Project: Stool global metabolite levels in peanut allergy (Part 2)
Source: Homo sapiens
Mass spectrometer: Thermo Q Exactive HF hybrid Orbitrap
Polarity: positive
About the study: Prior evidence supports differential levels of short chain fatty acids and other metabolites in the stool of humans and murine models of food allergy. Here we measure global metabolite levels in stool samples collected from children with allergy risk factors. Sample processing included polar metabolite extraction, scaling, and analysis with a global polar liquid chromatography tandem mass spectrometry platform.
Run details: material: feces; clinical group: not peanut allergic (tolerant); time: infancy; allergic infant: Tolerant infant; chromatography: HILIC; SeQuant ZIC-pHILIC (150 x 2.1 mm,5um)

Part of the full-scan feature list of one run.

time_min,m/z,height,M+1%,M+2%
5.37,124.065,6.7e5,-,-
5.37,262.127,1.9e5,-,-
5.37,573.318,1.9e5,-,-
5.37,152.065,1.6e5,-,-
5.37,227.042,1.5e5,-,-
5.37,379.135,1.4e5,-,-
5.37,140.071,1.3e5,-,-
5.40,233.104,8.3e5,-,-
5.40,234.086,7.1e5,-,-
5.40,170.082,5.4e5,-,-
5.40,324.153,3.0e5,-,-
5.40,126.044,2.7e5,-,-
5.40,231.171,1.8e5,-,-
5.40,211.133,1.8e5,-,-
5.40,110.072,1.6e5,-,-
5.40,130.086,1.6e5,-,-
5.40,354.287,1.5e5,-,-
5.40,274.141,1.4e5,-,-
5.43,124.014,6.5e5,-,-
5.43,235.053,5.2e5,-,-
5.43,213.099,3.2e5,-,-
5.43,88.076,2.3e5,-,-
5.43,523.249,2.2e5,-,-
5.43,199.145,2.0e5,-,-
5.43,284.122,1.9e5,-,-
5.43,229.083,1.7e5,-,-
5.43,229.107,1.6e5,-,-
5.43,650.301,1.6e5,-,-
5.43,126.046,1.5e5,-,-
5.45,212.046,2.5e5,-,-
5.45,143.082,2.2e5,-,-
5.45,237.126,1.9e5,-,-
5.45,125.037,1.8e5,-,-
5.45,557.359,1.7e5,-,-
5.45,589.309,1.3e5,-,-
5.49,234.086,7.7e5,-,-
5.49,217.155,3.7e5,-,-
5.49,242.113,3.3e5,-,-
5.49,202.107,2.5e5,-,-
5.49,279.135,2.2e5,-,-
5.49,102.092,2.1e5,-,-
5.49,252.118,1.8e5,-,-
5.49,190.144,1.8e5,-,-
5.49,248.150,1.5e5,-,-
5.49,123.712,1.4e5,-,-
5.49,146.981,1.4e5,-,-
5.49,366.215,1.4e5,-,-
5.51,186.076,4.5e5,-,-
5.51,171.113,4.0e5,-,-
5.51,121.051,3.2e5,-,-
5.51,165.066,3.1e5,-,-
5.51,247.112,2.4e5,-,-
5.51,331.196,2.1e5,-,-
5.51,371.190,1.9e5,-,-
5.51,247.128,1.8e5,-,-
5.51,460.177,1.7e5,-,-
5.51,345.215,1.7e5,-,-
5.51,126.055,1.6e5,-,-
5.51,273.145,1.6e5,-,-
5.51,224.059,1.5e5,-,-
5.51,232.165,1.5e5,-,-
5.51,313.138,1.4e5,-,-
5.51,140.071,1.4e5,-,-
5.51,246.134,1.3e5,-,-
5.54,144.983,2.6e5,-,-
5.54,146.028,1.5e5,-,-
5.54,229.145,1.5e5,-,-
5.54,236.183,1.3e5,-,-
5.56,124.065,7.1e5,-,-
5.56,438.196,6.7e5,32,-
5.56,438.200,6.1e5,36,-
5.56,223.108,2.7e5,-,-
5.56,461.212,2.7e5,-,-
5.56,130.087,2.6e5,-,-
5.56,125.037,2.2e5,-,-
5.56,734.333,1.9e5,-,-
5.56,86.097,1.6e5,-,-
5.56,559.302,1.6e5,-,-
5.56,193.122,1.6e5,-,-
5.56,253.119,1.5e5,-,-
5.56,197.092,1.4e5,-,-
5.56,223.144,1.4e5,-,-
5.56,195.124,1.3e5,-,-
5.56,381.175,1.3e5,-,-
5.59,125.071,7.3e5,-,-
5.59,227.166,6.8e5,-,-
5.59,212.090,6.5e5,-,-
5.59,377.147,5.6e5,-,-
5.59,141.066,4.4e5,-,-
5.59,192.069,3.9e5,-,-
5.59,150.055,3.0e5,-,-
5.59,202.155,2.9e5,-,-
5.59,145.106,2.8e5,-,-
5.59,279.133,2.8e5,-,-
5.59,461.217,2.6e5,-,-
5.59,155.082,2.0e5,-,-
5.59,429.232,1.9e5,-,-
5.59,545.279,1.9e5,-,-
5.59,470.258,1.7e5,-,-
5.59,371.194,1.5e5,-,-
